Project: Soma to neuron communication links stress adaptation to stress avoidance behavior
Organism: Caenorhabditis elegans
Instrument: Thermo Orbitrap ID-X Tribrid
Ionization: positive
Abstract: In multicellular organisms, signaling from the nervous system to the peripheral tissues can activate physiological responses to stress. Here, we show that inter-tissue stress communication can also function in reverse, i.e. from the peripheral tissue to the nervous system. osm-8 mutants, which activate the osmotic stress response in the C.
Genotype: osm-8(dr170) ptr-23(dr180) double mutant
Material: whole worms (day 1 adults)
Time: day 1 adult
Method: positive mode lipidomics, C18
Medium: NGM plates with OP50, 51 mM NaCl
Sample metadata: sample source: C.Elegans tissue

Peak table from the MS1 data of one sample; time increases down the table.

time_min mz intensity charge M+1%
17.22 742.6551 3.1e7 1 49
17.22 606.5818 2.3e7 1 43
17.22 831.6947 5.7e6 1 52
17.22 646.5744 2.7e6 1 46
17.22 669.6504 2.2e6 1 42
17.22 1248.1779 2.1e6 1 99
17.22 1349.2143 2.0e6 1 91
17.25 770.6865 1.2e7 1 51
17.25 783.6818 2.8e6 1 50
17.33 801.6840 1.0e7 1 52
17.33 656.6187 4.2e6 1 45
17.35 742.6917 1.3e7 1 52
17.35 697.6339 1.2e7 1 50
17.35 714.6608 5.3e6 1 51
17.35 755.6869 3.3e6 1 53
17.35 794.6080 3.0e6 1 52
17.35 719.6160 2.4e6 1 46
17.35 740.6764 2.3e6 1 54
17.35 784.7388 2.3e6 1 54
17.40 814.6763 1.9e7 1 53
17.40 746.6060 8.0e6 1 47
17.40 774.6006 2.1e6 1 56
17.40 742.5982 2.1e6 1 51
17.43 744.5899 4.5e6 1 50
17.45 831.6944 1.1e7 1 55
17.48 800.6163 3.1e6 1 54
17.58 863.7208 2.4e6 1 54
17.61 746.6057 7.9e6 1 49
17.61 638.6082 2.6e6 1 44
17.68 728.6399 3.8e6 1 50
17.68 670.6345 2.7e6 1 45
17.71 788.6162 3.6e6 1 49
17.71 828.6922 3.5e6 1 51
17.71 756.6710 3.2e6 1 53
17.73 758.6057 2.7e6 1 49
17.78 608.5976 2.2e7 1 43
17.78 638.6080 1.5e7 1 43
17.78 620.5975 5.8e6 1 44
17.78 590.5870 4.9e6 1 42
17.78 845.7102 3.2e6 - -
17.83 652.5875 2.8e6 1 50
17.88 670.6343 1.5e7 1 45
17.88 815.7000 2.3e6 1 51
17.91 598.5769 7.9e6 1 40
17.91 553.5190 7.4e6 1 38
17.91 570.5456 7.0e6 1 38
17.91 828.6922 5.3e6 1 54
17.91 788.6163 3.4e6 1 47
17.91 640.6241 3.1e6 1 40
17.91 611.5721 2.8e6 1 40
17.91 575.5009 2.3e6 1 40
17.99 845.7100 6.1e6 1 56
18.04 808.6236 6.4e6 1 57
18.11 652.6237 1.3e7 1 45
18.11 634.6132 4.0e6 1 45
18.11 706.5979 2.3e6 1 49
18.16 744.5922 2.2e7 1 53
18.16 772.6234 7.8e6 1 57
18.16 749.5475 2.3e6 1 56
18.19 770.6864 9.6e6 1 53
18.19 610.6131 4.1e6 1 44
18.19 798.7178 3.8e6 1 59
18.19 802.6317 3.1e6 1 50
18.19 684.6498 2.1e6 1 47
18.21 668.5822 3.2e6 1 45
18.21 600.5561 2.2e6 1 42
18.27 647.4586 1.2e8 1 46
18.29 652.6237 4.5e7 1 46
18.29 634.6132 1.5e7 1 47
18.29 622.6134 4.5e6 1 39
18.29 739.7286 3.4e6 1 51
18.29 674.6055 3.3e6 1 40
18.29 697.6815 2.5e6 1 54
18.32 770.7231 2.7e6 1 51
18.32 725.6653 2.5e6 1 45
18.37 684.6497 4.6e6 1 47
18.37 842.7076 2.9e6 1 56
18.37 720.6135 2.4e6 1 50
18.57 814.6706 1.1e7 1 59
18.57 666.6395 8.6e6 1 48
18.57 648.6289 2.5e6 1 46
18.57 636.6290 2.1e6 1 47
18.60 694.5978 1.0e7 1 47
18.60 722.6294 3.9e6 1 49
18.62 756.6708 4.3e6 1 50
18.62 784.7022 3.7e6 1 53
18.75 666.6394 1.1e7 1 47
18.75 636.6289 8.4e6 1 46
18.75 648.6289 3.2e6 1 50
18.80 698.6654 4.4e6 1 52
18.82 708.6132 7.4e6 1 49
18.82 736.6449 3.6e6 1 49
18.90 598.5767 4.4e6 1 41
18.90 626.6080 4.2e6 1 37
18.90 581.5502 3.7e6 1 42
18.90 668.6551 2.5e6 1 46
19.00 680.6548 4.9e6 1 46
19.03 962.7232 3.7e6 1 70
19.05 780.6284 9.8e6 1 54
19.05 722.6291 4.2e6 1 48
19.08 638.6444 2.7e6 1 48
19.08 734.6291 2.5e6 1 55
19.10 696.6134 3.4e6 1 49
19.15 680.6547 7.7e6 1 47
19.15 662.6444 1.9e6 1 49
19.26 722.6292 3.1e6 - -
19.31 748.6445 6.3e6 1 51
19.31 776.6762 2.4e6 1 54
19.36 714.6393 5.0e6 1 51
19.36 742.6709 2.7e6 1 59
19.36 964.7389 2.0e6 1 70
19.38 694.6706 3.9e6 1 46
19.43 900.7070 3.7e6 1 57
19.46 812.6549 9.3e7 1 60
19.46 840.6858 2.0e7 1 64
19.46 882.7330 5.0e6 1 62
19.46 817.6103 4.8e6 1 56
19.46 853.6810 4.5e6 1 61
19.46 795.6285 4.0e6 1 63
19.46 838.6701 3.3e6 1 60
19.58 736.6447 5.3e6 1 49
19.58 748.6445 3.7e6 1 51
19.58 888.7071 2.2e6 1 63
19.61 914.7226 2.2e6 1 62
19.64 724.6447 2.6e6 1 48
19.64 800.6760 2.0e6 1 60
19.69 940.7387 5.3e6 1 67
19.71 676.6600 2.6e6 1 51
19.76 762.6601 2.1e7 1 53
19.76 790.6919 5.3e6 1 56
19.76 826.6917 2.7e6 1 57
19.79 902.7226 6.8e6 1 65
19.79 966.7543 2.5e6 1 65
19.81 890.7227 2.0e6 1 68
19.84 788.6759 3.7e6 1 53
19.84 678.6393 2.0e6 1 49
19.86 750.6600 1.3e7 1 54
19.91 776.6756 2.2e7 1 54
19.91 804.7074 6.3e6 1 57
19.91 916.7383 3.2e6 1 67
19.91 846.7541 2.0e6 1 64
19.94 852.7069 4.5e6 1 61
19.96 928.7381 1.7e7 1 66
19.96 742.6706 3.6e6 1 52
19.96 956.7698 3.0e6 1 56
19.96 666.6395 2.8e6 1 47
19.99 802.6915 7.3e6 1 55
19.99 878.7226 6.2e6 1 65
19.99 814.6915 4.3e6 1 59
20.01 738.6604 2.7e6 1 56
20.04 692.6547 1.5e7 1 50
20.04 764.6758 1.3e7 1 52
20.04 762.7330 5.3e6 1 58
20.04 720.6864 4.8e6 1 57
20.04 776.7486 2.4e6 1 61
20.04 675.6284 2.0e6 1 58
20.07 840.7069 5.4e6 1 60
20.07 970.7850 2.4e6 1 66
20.09 776.6757 2.7e7 1 51
20.09 942.7543 1.4e7 1 67
20.09 866.7227 5.9e6 1 60
20.09 846.7541 2.7e6 1 63
20.12 904.7383 9.2e6 1 69
20.12 828.7072 6.3e6 1 62
20.12 892.7381 6.1e6 1 63
20.12 916.7383 4.7e6 1 64
20.14 678.6755 8.6e6 1 50
20.14 748.7536 6.5e6 1 55
20.14 752.6757 5.6e6 1 50
20.14 762.7693 3.4e6 1 54
20.14 706.7070 3.2e6 1 58
20.14 661.6492 2.5e6 - -
20.19 854.7224 1.0e7 1 63
20.19 918.7535 7.5e6 1 65
20.22 790.6910 6.0e7 1 55
20.22 818.7229 1.2e7 1 56
20.22 860.7694 4.6e6 1 59
20.22 704.6911 3.9e6 1 48
20.22 774.7691 2.4e6 1 46
20.24 816.7070 1.6e7 1 52
20.24 930.7536 8.0e6 1 71
20.27 944.7697 7.6e6 1 65
20.29 680.6547 1.0e7 1 49
20.29 750.7330 6.9e6 1 51
20.29 663.6284 4.7e6 1 46
20.29 708.6866 3.9e6 1 60
20.29 706.6705 3.0e6 1 46
20.32 778.6914 3.0e7 1 53
20.32 880.7382 1.9e7 1 62
20.32 842.7225 1.3e7 1 59
20.32 806.7164 7.9e6 1 41
20.32 874.7852 4.8e6 1 57
20.32 848.7696 4.0e6 1 55
20.35 956.7698 7.2e6 1 64
20.37 906.7537 2.7e7 1 63
20.37 830.7228 1.9e7 1 56
20.37 934.7819 4.1e6 1 58
20.40 694.6703 3.2e7 1 47
20.40 764.7485 1.7e7 1 54
20.40 766.6914 1.0e7 1 54
20.40 722.7020 1.0e7 1 54
20.40 778.7643 8.8e6 1 53
20.40 677.6437 8.3e6 1 44
20.40 735.6969 2.6e6 1 39
20.42 792.7070 3.5e7 1 56
20.42 862.7844 4.0e6 1 63
20.42 692.6911 3.4e6 1 52
20.42 996.8345 2.3e6 1 65
20.45 868.7381 3.1e7 1 62
20.45 920.7693 2.5e7 1 60
20.45 856.7382 1.6e7 1 61
20.45 720.6862 8.6e6 1 51
20.45 932.7693 8.0e6 1 64
20.45 790.7645 3.9e6 1 59
20.45 762.7693 3.6e6 1 60
20.45 938.8162 2.2e6 1 59
20.45 748.7174 2.0e6 1 52
20.45 949.8035 2.0e6 - -
20.47 804.7068 6.1e7 1 54
20.47 874.7856 7.5e6 1 58
20.50 882.7538 3.7e7 1 63
20.50 780.7072 2.1e7 1 53
20.50 946.7854 6.9e6 1 67
20.50 850.7854 3.5e6 1 54
20.50 958.7854 3.4e6 1 64
20.50 952.8325 2.7e6 1 64
20.50 754.6914 2.0e6 1 44
20.52 776.7852 7.1e6 1 51
20.52 706.7069 6.2e6 - -
20.52 790.8009 3.8e6 - -
20.52 734.7384 2.0e6 - -
20.55 818.7226 1.1e8 1 56
20.55 894.7537 2.6e7 1 64
20.55 888.8008 1.3e7 1 69
20.58 844.7381 4.2e7 1 64
20.58 914.8166 3.9e6 1 59
20.60 768.7072 5.0e6 1 57
20.63 806.7226 7.2e7 1 54
20.63 908.7693 5.0e7 1 64
20.63 876.8010 1.0e7 1 67
20.63 937.8033 3.5e6 - -
20.63 978.8479 2.8e6 1 81
20.63 992.8634 2.5e6 1 76
20.65 858.7537 5.3e7 1 58
20.65 870.7538 3.0e7 1 61
20.65 934.7849 1.2e7 1 62
20.65 708.6861 1.1e7 1 53
20.65 778.7644 7.8e6 1 64
20.65 928.8319 5.1e6 1 71
20.65 691.6595 4.3e6 1 37
20.65 736.7179 3.8e6 1 47
20.65 940.8325 2.6e6 1 72
20.68 922.7849 2.9e7 1 67
20.68 782.7219 5.8e6 1 48
20.68 950.8163 3.1e6 1 63
20.70 820.7384 7.7e7 1 58
20.70 884.7695 3.4e7 1 63
20.70 890.8164 1.1e7 1 63
20.70 954.8481 4.3e6 1 67
20.70 948.8011 3.3e6 1 65
20.73 794.7229 3.1e7 1 52
20.73 896.7693 3.1e7 1 64
20.73 722.7019 9.7e6 1 51
20.73 792.7802 6.7e6 1 57
20.73 864.8012 5.9e6 1 70
20.73 806.7958 4.5e6 1 51
20.73 980.8638 3.0e6 1 73
20.73 750.7333 2.7e6 1 49
20.73 966.8478 2.1e6 1 86
20.73 705.6753 2.0e6 - -
20.75 832.7384 1.0e8 1 57
20.75 898.7848 2.2e7 - -
20.75 916.8321 1.9e7 1 69
20.75 902.8168 1.4e7 1 64
20.75 968.8637 3.9e6 1 65
20.78 808.7385 6.6e7 1 56
20.78 910.7851 2.6e7 1 62
20.78 878.8167 1.4e7 1 66
20.80 846.7537 1.4e8 1 59
20.80 892.8323 1.0e7 1 65
20.80 924.7988 9.4e6 1 67
20.83 872.7693 8.3e7 1 61
20.83 942.8482 8.9e6 1 60
20.85 936.8006 1.4e7 1 62
20.85 899.7886 1.4e7 - -
20.88 834.7543 1.8e8 1 58
20.88 904.8322 2.9e7 1 64
20.88 956.8638 8.6e6 1 76
20.88 796.7387 5.6e6 1 61
20.91 886.7851 7.2e7 1 63
20.91 918.8477 3.1e7 1 69
20.91 970.8794 6.4e6 1 71
20.93 848.7695 1.5e8 1 58
20.93 912.8007 2.6e7 1 63
20.93 811.7575 3.2e6 1 24
20.93 982.8794 3.1e6 1 72
20.93 996.8948 1.9e6 1 65
20.96 829.7982 4.1e7 1 55
20.96 822.7543 3.4e7 1 53
20.96 899.8758 7.3e6 1 62
20.96 913.8914 6.7e6 1 70
20.96 857.8293 6.1e6 1 64
20.96 938.8141 3.6e6 1 81
20.96 828.7924 2.5e6 - -
20.98 860.7694 2.0e8 1 59
20.98 930.8477 2.5e7 1 64
21.01 944.8637 3.0e7 1 71
21.03 874.7850 2.1e8 1 60
21.03 836.7696 4.3e7 1 60
21.03 906.8453 9.5e6 1 65
21.03 920.8631 8.5e6 1 63
21.06 900.8005 4.3e7 1 64
21.06 958.8792 2.8e7 1 65
21.08 888.8005 1.4e8 1 62
21.08 926.8159 7.2e6 1 64
21.08 984.8946 4.7e6 1 68
21.11 862.7852 1.8e8 1 60
21.11 914.8162 3.2e7 1 63
21.11 932.8633 2.9e7 1 68
21.11 824.7699 4.3e6 1 64
21.11 998.9105 3.1e6 1 74
21.13 946.8791 3.2e7 1 68
21.13 940.8323 6.8e6 1 68
21.16 876.8007 1.2e8 1 61
21.19 850.7853 3.5e7 1 62
21.21 972.8949 2.7e7 1 73
21.21 934.8763 8.5e6 1 64
21.24 902.8165 1.5e8 1 62
21.24 864.8011 3.3e7 1 59
21.24 986.9105 2.4e7 1 76
21.24 928.8319 2.1e7 1 66
21.26 916.8318 8.8e7 1 63
21.26 954.8479 2.3e6 1 63
21.26 839.7889 2.0e6 1 33
21.29 890.8167 1.6e8 1 60
21.29 960.8949 2.7e7 1 67
21.29 942.8481 1.0e7 1 69
21.31 974.9105 2.6e7 1 71
21.31 853.8047 2.7e6 1 30
21.34 904.8321 7.6e7 1 62
21.34 988.9250 1.1e7 1 66
21.36 878.8168 3.9e7 1 60
21.36 948.8919 8.3e6 1 61
21.36 962.9072 7.5e6 1 72
21.39 930.8477 1.1e8 1 65
21.39 1000.9261 1.7e7 1 71
21.39 958.8795 1.3e7 - -
21.39 1014.9416 1.2e7 1 77
21.39 956.8636 1.1e7 1 66
21.41 893.8359 1.5e7 1 32
21.41 867.8203 2.6e6 1 27
21.46 918.8477 5.4e7 1 63
21.46 369.3514 1.5e7 - -
21.46 1334.3252 8.1e6 - -
21.46 1002.9389 7.5e6 1 70
21.49 944.8638 1.7e7 1 67
21.52 906.8479 2.4e7 1 63
21.52 874.8219 1.2e7 1 61
21.52 888.8376 6.0e6 1 66
21.52 977.9289 2.7e6 - -
21.52 970.8793 2.6e6 - -
21.54 958.8795 1.3e7 1 69
21.54 902.8532 5.4e6 1 63
21.54 862.8218 3.9e6 1 64
21.54 492.4047 3.0e6 1 34
21.54 991.9446 2.0e6 1 36
21.57 932.8634 2.4e7 1 66
21.57 876.8370 1.7e7 1 65
21.57 905.8714 2.2e6 - -
21.57 946.9149 2.0e6 1 76
21.59 921.8671 6.1e6 1 36
21.59 1016.9572 3.2e6 1 71
21.62 946.8794 2.8e7 1 65
21.62 972.8950 6.2e6 1 71
21.62 890.8529 5.7e6 1 67
21.67 960.8949 1.2e7 1 67
21.67 478.3890 5.7e6 - -
21.67 916.8687 2.5e6 1 68
21.69 934.8791 1.0e7 1 67
21.69 986.9109 2.5e6 1 68
21.74 904.8688 5.4e6 1 67
21.74 949.8979 2.6e6 - -
21.77 974.9109 9.8e6 1 70
21.84 391.2842 5.8e6 - -
21.84 963.9146 2.8e6 1 34
21.90 988.9266 3.3e6 1 71
21.95 1002.9422 3.8e6 1 71
22.00 1016.9578 2.0e6 1 71
25.98 436.3420 2.2e6 1 29
26.37 268.9984 8.6e6 1 6
